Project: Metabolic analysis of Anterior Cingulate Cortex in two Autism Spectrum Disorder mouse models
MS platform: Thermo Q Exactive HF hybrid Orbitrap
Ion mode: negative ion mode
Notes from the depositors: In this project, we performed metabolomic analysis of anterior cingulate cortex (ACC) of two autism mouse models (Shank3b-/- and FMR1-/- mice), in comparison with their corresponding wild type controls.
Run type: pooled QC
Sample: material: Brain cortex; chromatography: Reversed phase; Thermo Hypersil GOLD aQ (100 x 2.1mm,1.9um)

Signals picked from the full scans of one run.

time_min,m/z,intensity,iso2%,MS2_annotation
0.41,141.018,3.8e6,-,
0.41,162.894,1.9e6,-,
0.46,116.929,1.5e6,-,
0.52,162.894,4.0e6,-,
0.52,160.893,2.7e6,-,
0.52,159.894,2.6e6,-,
0.52,156.895,2.4e6,-,
0.52,161.895,1.6e6,-,
0.52,164.896,1.5e6,-,
0.52,116.929,1.0e7,-,
0.52,160.936,3.7e6,-,
0.52,142.925,1.5e6,-,
0.52,207.979,3.0e6,-,
0.52,101.061,1.8e6,-,
0.53,235.974,2.2e8,1,
0.53,234.976,1.1e8,-,
0.53,370.924,8.8e7,-,
0.53,236.972,4.0e7,-,
0.53,368.928,1.9e7,-,
0.53,177.969,7.3e6,-,
0.53,191.984,6.8e6,-,
0.53,221.959,6.4e6,-,
0.53,238.969,5.8e6,-,
0.53,373.918,4.3e6,28,
0.53,317.977,3.4e6,-,
0.53,141.017,3.2e6,-,
0.53,208.951,3.1e6,-,
0.53,396.922,3.0e6,-,
0.53,193.963,2.8e6,-,
0.53,174.955,2.7e6,-,
0.53,158.940,2.4e6,-,
0.53,220.961,2.3e6,-,
0.53,271.941,2.2e6,-,
0.53,568.868,2.1e6,-,
0.53,448.901,2.1e6,-,
0.53,447.904,2.0e6,-,
0.53,451.929,1.9e6,-,
0.53,452.927,1.8e6,-,
0.53,503.877,1.8e6,-,
0.53,569.866,1.7e6,24,
0.53,116.921,1.6e6,-,
0.53,130.945,1.6e6,-,
0.53,316.980,1.5e6,-,
0.53,240.969,1.5e6,-,
0.53,115.921,1.6e7,-,
0.53,100.934,1.5e6,-,
0.55,160.936,2.8e6,-,
0.89,160.936,1.5e6,-,
0.91,283.265,9.4e6,-,
0.93,160.936,1.5e6,-,
0.99,160.936,1.6e6,-,
1.07,116.929,9.9e6,-,
1.07,160.936,2.0e6,-,
1.09,369.000,1.9e6,4,C7H15O13P2-
1.09,194.906,1.6e6,-,
1.10,338.989,1.2e7,3,C6H13O12P2-
1.10,303.084,1.2e7,2,spaglumic acid; C11H16N2O8 [M-H]-
1.10,285.074,1.1e7,2,C11H13N2O7-
1.10,158.940,3.1e6,-,
1.10,363.879,2.0e6,-,
1.10,191.020,2.9e7,-,Citric acid; C6H8O7 [M-H]-
1.10,306.961,6.3e6,-,
1.10,307.959,5.6e6,-,
1.10,246.940,4.4e6,-,
1.10,403.010,2.6e6,16,
1.10,203.948,2.3e6,-,
1.10,308.956,2.2e6,14,
1.10,248.935,1.6e6,-,
1.12,294.994,2.3e6,-,
1.12,115.921,1.6e6,-,
1.12,232.940,1.5e6,-,
1.13,275.022,1.5e7,-,
1.13,273.967,1.2e7,-,
1.13,333.028,4.6e6,-,
1.13,421.989,2.7e6,-,
1.13,290.980,2.6e6,-,
1.13,275.089,2.6e6,-,
1.13,401.051,2.5e6,-,
1.13,331.948,1.7e6,-,
1.13,422.987,1.5e6,-,
1.13,219.012,1.5e6,-,
1.15,133.015,4.8e7,1,C4H5O5-
1.15,268.917,6.1e6,-,
1.15,178.885,4.2e6,-,
1.15,274.026,3.6e6,-,
1.15,349.023,3.0e6,-,
1.15,266.959,2.3e6,-,
1.15,210.029,2.2e6,-,
1.15,138.971,2.0e6,-,
1.15,356.990,1.7e6,-,
1.15,112.938,1.5e6,-,
1.15,389.954,1.5e6,-,
1.15,259.023,2.3e7,2,
1.15,130.051,1.3e7,-,C5H8NO3-
1.15,168.991,9.4e6,-,
1.15,115.004,8.1e6,-,
1.15,196.895,5.6e6,-,
1.15,371.072,4.4e6,-,
1.15,289.033,2.9e6,-,
1.15,156.031,2.5e6,-,C6H6NO4-
1.15,173.010,2.5e6,-,
1.15,266.968,2.5e6,-,
1.15,344.040,2.4e6,-,
1.15,357.000,2.2e6,-,
1.15,319.044,1.9e6,-,
1.15,429.021,1.7e6,-,
1.15,366.021,1.5e6,-,
1.17,174.041,3.0e8,1,
1.17,194.947,1.2e7,-,
1.17,176.936,8.6e6,-,
1.17,128.036,8.5e6,-,
1.17,216.929,7.7e6,-,
1.17,294.000,6.8e6,-,
1.17,229.012,5.6e6,-,C5H10O8P-
1.17,314.906,5.3e6,-,
1.17,114.020,4.1e6,-,
1.17,329.061,3.4e6,-,
1.17,336.888,3.3e6,-,
1.17,237.989,2.4e6,-,
1.17,330.880,2.4e6,-,
1.17,343.077,2.3e6,-,
1.17,378.983,2.1e6,-,
1.17,198.918,2.1e6,-,
1.17,111.009,2.0e6,-,C5H3O3-
1.17,434.866,1.9e6,-,
1.17,289.116,1.9e6,-,
1.17,288.950,1.8e6,-,
1.17,309.975,1.6e6,-,
1.17,412.884,1.5e6,-,
1.17,292.924,1.5e6,-,
1.17,599.099,1.4e6,-,
1.18,140.012,8.8e6,-,
1.18,266.005,5.4e6,-,
1.18,251.990,4.5e6,-,
1.18,301.066,3.6e6,-,
1.18,425.082,3.6e6,8,
1.18,232.903,3.2e6,-,
1.18,352.862,2.9e6,-,
1.18,178.973,2.8e6,-,
1.18,244.023,2.5e6,-,
1.18,287.050,2.2e6,-,
1.18,315.082,2.1e6,-,
1.18,259.971,2.1e6,-,
1.18,287.988,1.8e6,-,
1.18,281.979,1.7e6,-,
1.18,280.037,1.6e6,-,
1.18,248.969,1.5e6,-,
1.19,146.046,1.1e8,1,C5H9NO4 [M-H]-
1.19,132.031,9.8e7,1,
1.19,243.967,6.0e6,-,
1.19,168.044,3.6e6,-,C4H11NO4P-
1.19,168.028,3.5e6,-,
1.19,129.020,3.3e6,-,
1.19,242.081,2.6e6,-,
1.19,221.985,2.5e6,-,
1.19,303.961,2.1e6,-,
1.19,565.049,1.9e6,-,Uridine diphosphate glucose; C15H24N2O17P2 [M-H]-
1.19,379.901,1.7e6,-,
1.19,363.926,1.7e6,-,
1.19,188.057,1.7e6,-,N-acetyl-dl-glutamic acid; C7H11NO5 [M-H]-
1.19,321.038,1.6e6,-,
1.21,179.057,1.9e7,1,
1.21,215.033,1.7e7,31,
1.21,134.895,1.5e7,-,
1.21,239.078,1.1e7,-,
1.21,135.030,5.7e6,-,
1.21,136.892,4.9e6,-,
1.21,293.043,3.9e6,-,
1.21,147.030,3.8e6,-,
1.21,259.941,3.5e6,-,
1.21,279.028,2.8e6,-,
1.21,309.017,2.3e6,-,
1.21,249.023,2.0e6,-,C4H13N2O6S2-
1.21,154.929,1.9e6,-,
1.21,225.062,1.9e6,-,
1.21,406.939,1.8e6,-,
1.21,161.046,1.7e6,-,
1.21,413.034,1.7e6,-,
1.21,295.002,1.6e6,-,
1.22,124.008,1.3e8,4,
1.22,175.025,5.7e7,-,C6H7O6-
1.22,271.005,1.1e7,-,C4H12N2NaO6S2-
1.22,286.979,9.2e6,-,
1.22,181.967,4.7e6,-,
1.22,104.036,2.6e6,-,
1.22,197.940,2.5e6,-,
1.22,142.999,2.3e6,-,
1.22,183.964,1.7e6,-,
1.22,131.047,1.4e6,-,
1.24,145.062,5.6e7,-,
1.24,102.056,9.1e6,-,
1.24,292.059,3.9e6,-,
1.24,127.052,3.6e6,-,
1.24,308.100,3.0e6,-,
1.24,308.033,3.0e6,-,
1.24,203.021,2.0e6,-,
1.24,206.011,1.8e6,-,
1.25,187.043,5.3e7,-,
1.25,269.089,5.5e6,-,
1.25,118.051,3.5e6,-,
